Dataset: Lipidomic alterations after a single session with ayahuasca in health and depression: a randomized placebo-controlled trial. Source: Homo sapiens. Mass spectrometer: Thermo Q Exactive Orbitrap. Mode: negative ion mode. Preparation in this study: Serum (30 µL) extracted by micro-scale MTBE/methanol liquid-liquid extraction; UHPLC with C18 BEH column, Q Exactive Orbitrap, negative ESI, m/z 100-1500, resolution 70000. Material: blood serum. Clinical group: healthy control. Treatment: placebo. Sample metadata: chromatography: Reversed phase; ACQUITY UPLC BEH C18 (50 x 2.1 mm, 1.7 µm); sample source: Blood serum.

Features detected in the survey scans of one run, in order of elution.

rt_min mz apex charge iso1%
4.93 241.1445 1.0e5 - -
4.94 243.9530 1.4e5 - -
4.95 624.2359 1.3e5 - -
4.95 431.2283 9.8e4 - -
4.98 141.0221 2.9e5 - -
4.98 339.2325 2.0e5 - -
4.99 146.9600 1.8e5 - -
4.99 217.0872 1.4e5 - -
4.99 343.0368 9.6e4 - -
5.00 125.9001 1.3e5 - -
5.00 157.0355 9.4e4 - -
5.01 141.0108 2.6e5 - -
5.01 300.0809 1.0e5 - -
5.01 218.9632 9.7e4 - -
5.04 217.0171 1.4e5 - -
5.04 403.1970 9.2e4 - -
5.07 285.2073 9.4e4 - -
5.09 229.1442 1.0e5 - -
5.09 391.3057 9.4e4 - -
5.10 465.3415 1.5e5 - -
5.11 406.9359 1.1e5 - -
5.11 165.0407 1.0e5 - -
5.11 188.9718 9.8e4 - -
5.12 219.9990 1.1e5 - -
5.12 149.0607 1.0e5 - -
5.12 140.9862 9.4e4 - -
5.13 217.0140 3.4e5 - -
5.13 141.0226 3.2e5 - -
5.13 369.3008 9.7e4 - -
5.15 624.2360 1.3e5 - -
5.16 552.3307 2.4e5 1 36
5.17 411.1615 1.5e5 - -
5.17 209.0043 1.1e5 - -
5.17 453.2890 1.1e5 - -
5.17 684.3483 1.0e5 - -
5.19 141.0244 1.2e5 - -
5.21 237.9505 1.1e5 - -
5.21 171.0200 1.0e5 - -
5.22 216.9919 3.4e5 - -
5.22 146.9602 1.9e5 - -
5.22 147.0134 9.7e4 - -
5.23 365.2463 4.1e5 1 26
5.23 375.2753 1.7e5 - -
5.23 681.2956 1.1e5 - -
5.23 407.2651 1.1e5 - -
5.23 595.4938 1.1e5 - -
5.23 671.2674 9.5e4 - -
5.23 127.0764 9.5e4 - -
5.24 183.0330 9.5e4 - -
5.26 241.1808 1.1e5 - -
5.29 218.9632 9.9e4 - -
5.30 141.0111 2.8e5 - -
5.30 230.0280 1.1e5 - -
5.32 146.9601 1.8e5 - -
5.33 163.0400 1.1e5 - -
5.33 243.1601 9.4e4 - -
5.34 197.9631 2.7e5 - -
5.34 146.9182 9.3e4 - -
5.37 216.9943 2.8e5 - -
5.38 146.9605 1.8e5 - -
5.38 216.9164 1.5e5 - -
5.39 548.2577 1.6e5 - -
5.40 132.9234 1.1e5 - -
5.41 490.2498 2.9e5 - -
5.41 492.2465 1.6e5 - -
5.41 407.2649 1.3e5 - -
5.41 273.1344 1.2e5 - -
5.42 540.3211 5.8e5 - -
5.42 100.9336 3.3e5 - -
5.42 141.0114 3.0e5 - -
5.42 255.1238 1.3e5 - -
5.42 141.0628 1.3e5 - -
5.42 259.1187 1.2e5 - -
5.42 313.1650 1.2e5 - -
5.42 474.8538 1.1e5 - -
5.42 173.0454 1.1e5 - -
5.42 187.1340 1.1e5 - -
5.42 299.1863 1.0e5 - -
5.42 183.0046 9.9e4 - -
5.42 225.1133 9.3e4 - -
5.44 216.9925 3.7e5 - -
5.44 513.3020 3.4e5 - -
5.44 159.9755 3.4e5 - -
5.44 377.0580 3.0e5 - -
5.44 389.5021 2.2e5 - -
5.44 381.3372 1.7e5 - -
5.44 185.0276 1.5e5 - -
5.44 282.9712 1.5e5 - -
5.44 217.1079 1.4e5 - -
5.44 140.9722 1.4e5 - -
5.44 139.0070 1.4e5 - -
5.44 283.1913 1.4e5 - -
5.44 299.1497 1.3e5 - -
5.44 323.2203 1.2e5 - -
5.44 415.2334 1.1e5 - -
5.45 471.2817 3.9e5 - -
5.45 389.0853 3.8e5 - -
5.45 280.9741 3.6e5 - -
5.45 326.1875 2.8e5 - -
5.45 265.1479 2.8e5 - -
5.45 515.2996 2.5e5 - -
5.45 280.2363 2.5e5 - -
5.45 213.0257 2.1e5 - -
5.45 453.2885 2.0e5 - -
5.45 437.2757 1.9e5 - -
5.45 661.5262 1.8e5 - -
5.45 217.0177 1.8e5 - -
5.45 304.9642 1.8e5 - -
5.45 613.5409 1.8e5 - -
5.45 372.2751 1.5e5 - -
5.45 126.9871 1.4e5 - -
5.45 246.9943 1.4e5 - -
5.45 483.3101 1.2e5 - -
5.45 403.1969 1.1e5 - -
5.45 140.9862 1.1e5 - -
5.45 452.0722 1.1e5 - -
5.45 229.1442 1.1e5 - -
5.45 298.1563 1.1e5 - -
5.45 283.1554 1.0e5 - -
5.45 689.5574 9.9e4 - -
5.45 341.1965 9.5e4 - -
5.46 618.2985 5.0e5 1 46
5.46 491.2443 4.2e5 - -
5.46 591.2792 4.1e5 1 38
5.46 520.2813 3.7e5 - -
5.46 337.2362 2.7e5 - -
5.46 585.5093 2.7e5 - -
5.46 445.2578 2.4e5 - -
5.46 496.3130 2.2e5 - -
5.46 267.2329 2.1e5 - -
5.46 207.0121 2.0e5 - -
5.46 531.2840 2.0e5 - -
5.46 228.0452 2.0e5 - -
5.46 116.9208 1.9e5 - -
5.46 245.9967 1.6e5 - -
5.46 431.0295 1.3e5 - -
5.46 510.3283 1.3e5 - -
5.46 369.3010 1.2e5 - -
5.46 331.1762 1.2e5 - -
5.46 329.1604 1.1e5 - -
5.46 223.0280 1.1e5 - -
5.46 361.0119 1.1e5 - -
5.46 301.1655 1.1e5 - -
5.46 401.2179 1.1e5 - -
5.46 297.2798 1.0e5 - -
5.46 542.3003 1.0e5 - -
5.46 186.1135 1.0e5 - -
5.46 333.1557 1.0e5 - -
5.46 157.0354 9.9e4 - -
5.46 141.1697 9.6e4 - -
5.47 392.2654 3.5e5 1 34
5.47 389.4913 2.4e5 - -
5.47 615.3238 2.4e5 1 49
5.47 156.9809 1.8e5 - -
5.47 173.0817 1.7e5 - -
5.47 514.3044 1.5e5 - -
5.47 168.0302 1.1e5 - -
5.47 145.0982 9.4e4 - -
5.48 541.3230 2.5e5 - -
5.48 351.2207 2.0e5 - -
5.48 483.2629 1.6e5 - -
5.48 231.0873 1.0e5 - -
5.48 175.0974 9.9e4 - -
5.48 125.0432 9.6e4 - -
5.48 227.0924 9.5e4 - -
5.50 158.9889 1.3e5 - -
5.50 327.1806 1.3e5 - -
5.51 470.2604 1.7e5 - -
5.51 431.2286 1.1e5 - -
5.51 216.9850 9.2e4 - -
5.52 216.9918 3.6e5 - -
5.52 257.2395 1.2e5 - -
5.52 183.0331 1.1e5 - -
5.52 408.8696 1.1e5 - -
5.52 229.0447 9.2e4 - -
5.53 125.9000 1.1e5 - -
5.53 271.1188 1.1e5 - -
5.53 178.0954 1.0e5 - -
5.56 465.2796 1.3e5 - -
5.56 286.9508 9.3e4 - -
5.58 141.0111 2.6e5 - -
5.58 366.9934 2.2e5 - -
5.58 241.1808 1.1e5 - -
5.58 406.9361 1.0e5 - -
5.59 660.3497 3.2e5 1 43
5.59 564.3301 2.4e5 - -
5.60 146.9597 1.9e5 - -
5.60 132.9234 1.3e5 - -
5.60 504.3092 1.1e5 - -
5.60 736.3352 1.0e5 - -
5.60 146.9740 9.5e4 - -
5.62 276.9313 1.2e5 - -
5.62 554.3016 1.1e5 - -
5.63 219.9991 1.1e5 - -
5.63 178.9631 9.9e4 - -
5.63 572.8043 9.5e4 - -
5.64 580.3523 3.4e5 - -
5.64 467.2860 2.6e5 - -
5.64 186.1135 1.1e5 - -
5.64 300.0808 9.2e4 - -
5.65 141.0223 3.0e5 - -
5.65 217.0876 1.5e5 - -
5.65 188.9718 9.2e4 - -
5.66 217.0134 3.1e5 - -
5.66 122.0328 9.4e4 - -
5.68 300.2624 9.4e4 - -
5.70 141.0243 1.0e5 - -
5.71 217.0140 3.1e5 - -
5.71 141.0226 2.8e5 - -
5.74 141.0109 2.5e5 - -
5.74 397.3683 1.5e5 - -
5.75 415.3065 1.6e5 - -
5.75 413.2212 9.2e4 - -
5.76 421.2991 1.4e5 - -
5.76 141.0082 9.4e4 - -
5.76 216.9851 9.3e4 - -
5.77 689.5576 1.5e5 - -
5.77 523.2562 1.1e5 - -
5.77 230.0280 9.5e4 - -
5.77 146.9180 9.2e4 - -
5.78 147.9629 2.2e5 - -
5.78 217.1080 1.1e5 - -
5.78 163.0401 9.3e4 - -
5.78 522.2389 9.2e4 - -
5.81 147.9701 9.3e4 - -
5.81 410.1627 9.3e4 - -
5.82 141.0120 2.2e5 - -
5.82 469.8852 1.6e5 - -
5.83 146.9601 1.7e5 - -
5.83 257.1031 1.0e5 - -
5.83 213.0155 9.4e4 - -
5.85 330.9469 1.5e5 - -
5.85 113.0608 1.0e5 - -
5.87 116.0797 1.2e5 - -
5.88 474.8535 9.6e4 - -
5.94 373.8974 2.1e5 - -
5.95 415.2336 9.7e4 - -
5.97 157.0354 9.2e4 - -
5.98 216.9888 1.4e5 - -
5.98 290.9058 1.1e5 - -
6.00 415.3064 2.7e5 1 35
6.01 217.0141 3.2e5 - -
6.01 392.9062 2.4e5 - -
6.03 141.0239 2.7e5 - -
6.03 457.9983 1.5e5 - -
6.03 391.3157 1.2e5 - -
6.03 412.8738 9.6e4 - -
6.03 229.1078 9.5e4 - -
6.03 334.9926 9.2e4 - -
6.04 309.2797 2.4e5 - -
6.04 216.9191 1.5e5 - -
6.04 217.0178 1.4e5 - -
6.04 221.9993 1.3e5 - -
6.04 616.3255 1.1e5 - -
6.04 146.9183 9.6e4 - -
6.06 316.9249 9.2e4 - -
6.08 141.0113 2.6e5 - -
6.08 364.9280 1.1e5 - -
6.11 140.9733 1.2e5 - -
6.11 442.8664 1.2e5 - -
6.12 146.9601 1.9e5 - -
6.13 480.3090 2.1e5 1 36
6.13 189.0074 9.6e4 - -
6.15 217.0133 3.1e5 - -
6.15 141.0223 2.6e5 - -
6.15 161.0455 1.0e5 - -
6.17 435.3481 9.3e4 - -
6.17 165.0408 9.2e4 - -
6.21 319.0338 9.3e4 - -
6.22 148.9701 3.5e5 - -
6.22 393.9046 1.6e5 - -
6.22 216.9170 1.5e5 - -
6.22 237.9504 1.2e5 - -
6.22 227.1290 1.2e5 - -
6.23 604.3619 2.8e5 1 30
6.23 197.9631 2.4e5 - -
6.23 146.9600 1.9e5 - -
6.24 532.9813 1.6e5 - -
6.24 141.0625 1.2e5 - -
6.24 239.1287 1.1e5 - -
6.24 241.1445 1.1e5 - -
6.24 219.9990 9.4e4 - -
6.26 118.0411 1.2e5 - -
6.27 431.2283 9.2e4 - -
6.29 216.9943 3.1e5 - -
6.29 141.0225 2.6e5 - -
6.29 134.8651 1.6e5 - -
6.29 508.8127 1.3e5 - -
6.29 412.9505 9.6e4 - -
6.31 465.3350 1.2e5 - -
6.35 403.3065 4.0e5 1 37
6.35 125.9003 1.2e5 - -
6.36 217.0137 3.5e5 - -
6.36 217.0879 1.5e5 - -
6.36 636.3485 1.3e5 - -
6.36 257.1031 1.1e5 - -
6.38 146.9602 1.9e5 - -
6.38 433.9552 1.5e5 - -
6.39 163.0400 9.3e4 - -
6.40 243.1601 1.1e5 - -
6.42 412.8736 9.8e4 - -
6.44 434.9321 1.1e5 - -
6.45 141.0225 2.9e5 - -
6.45 218.9632 9.8e4 - -
6.45 372.8657 9.6e4 - -
6.48 194.9280 1.1e5 - -
6.48 569.2220 9.7e4 - -
6.50 378.9849 1.2e5 - -
6.50 474.8536 1.0e5 - -
6.50 155.1077 9.6e4 - -
6.50 300.2625 9.3e4 - -
6.52 344.9988 1.3e5 - -
6.53 249.1496 1.0e5 - -
6.55 216.9919 3.5e5 - -
6.55 146.9600 1.8e5 - -
6.57 216.9883 1.7e5 - -
6.57 311.2955 1.2e5 - -
6.57 131.0713 1.1e5 - -
6.57 141.0079 1.1e5 - -
6.58 230.0280 9.5e4 - -
6.59 141.0223 2.6e5 - -
6.59 236.9530 1.3e5 - -
6.59 257.1030 9.8e4 - -
6.61 234.9757 2.1e5 - -
6.61 146.9600 1.9e5 - -
6.61 187.1339 9.4e4 - -
6.62 188.8975 3.1e5 - -
6.62 580.3622 3.1e5 - -
6.63 369.3010 1.1e5 - -
6.64 241.1808 9.5e4 - -
6.64 217.0202 9.2e4 - -
6.65 141.0124 2.0e5 - -
6.65 216.9885 1.1e5 - -
6.65 219.9991 9.6e4 - -
6.67 243.9530 1.3e5 - -
6.67 216.9194 1.2e5 - -
6.67 313.1652 1.0e5 - -
6.67 581.3648 9.9e4 - -
6.68 411.3841 1.6e5 - -
6.69 430.8352 1.5e5 - -
6.69 407.2651 1.0e5 - -
6.70 259.1189 1.4e5 - -
6.70 315.1810 9.5e4 - -
6.73 369.3011 9.3e4 - -
6.74 339.2901 1.3e5 - -
6.74 141.0629 1.2e5 - -
6.75 465.3350 1.3e5 - -
6.77 216.9943 2.6e5 - -
6.77 408.8696 1.0e5 - -
6.79 141.0225 2.9e5 - -
6.79 406.9359 1.0e5 - -
6.80 147.0134 9.2e4 - -
6.81 197.0204 1.1e5 - -
6.82 127.0400 1.5e5 - -
6.82 396.1461 1.1e5 - -
6.83 557.4572 1.4e5 - -
6.85 125.9001 1.4e5 - -
6.85 217.0171 1.4e5 - -
6.85 290.9060 1.1e5 - -
6.86 141.0109 2.6e5 - -
6.86 175.0975 9.7e4 - -
6.88 492.2461 1.1e5 - -
6.88 171.0200 1.0e5 - -
6.91 118.0411 1.1e5 - -
6.92 365.8886 1.2e5 - -
6.92 301.1653 1.0e5 - -
6.93 141.0111 2.4e5 - -
6.93 318.0366 9.6e4 - -
6.96 216.9187 1.5e5 - -
6.96 412.8737 1.1e5 - -
6.97 190.8945 2.4e5 - -
6.97 387.2027 1.0e5 - -
6.97 213.0155 9.3e4 - -
6.99 423.3843 1.4e5 - -
6.99 141.0625 1.3e5 - -
6.99 276.9313 1.2e5 - -
6.99 224.0232 1.1e5 - -
6.99 176.9809 1.0e5 - -
7.00 355.9777 4.6e5 1 24
7.02 480.3099 2.4e5 - -
7.02 285.2076 1.1e5 - -
7.03 543.2299 9.6e4 - -
7.04 290.9058 9.2e4 - -
7.05 328.9589 3.4e5 - -
7.05 530.3013 2.2e5 1 37
7.05 712.3355 2.2e5 1 35
7.05 624.2361 1.6e5 - -
7.05 217.0171 1.3e5 - -
7.05 141.0246 1.2e5 - -
7.05 216.9157 1.1e5 - -
7.05 474.8534 9.3e4 - -
7.06 141.0112 2.5e5 - -
7.06 146.9600 1.9e5 - -
7.06 217.1080 9.4e4 - -
7.09 541.3355 1.5e5 - -
7.09 282.2522 1.0e5 - -
7.11 393.2778 3.2e5 1 39
7.11 403.3065 1.3e5 - -
7.11 424.8563 1.0e5 - -
7.11 347.8782 9.3e4 - -
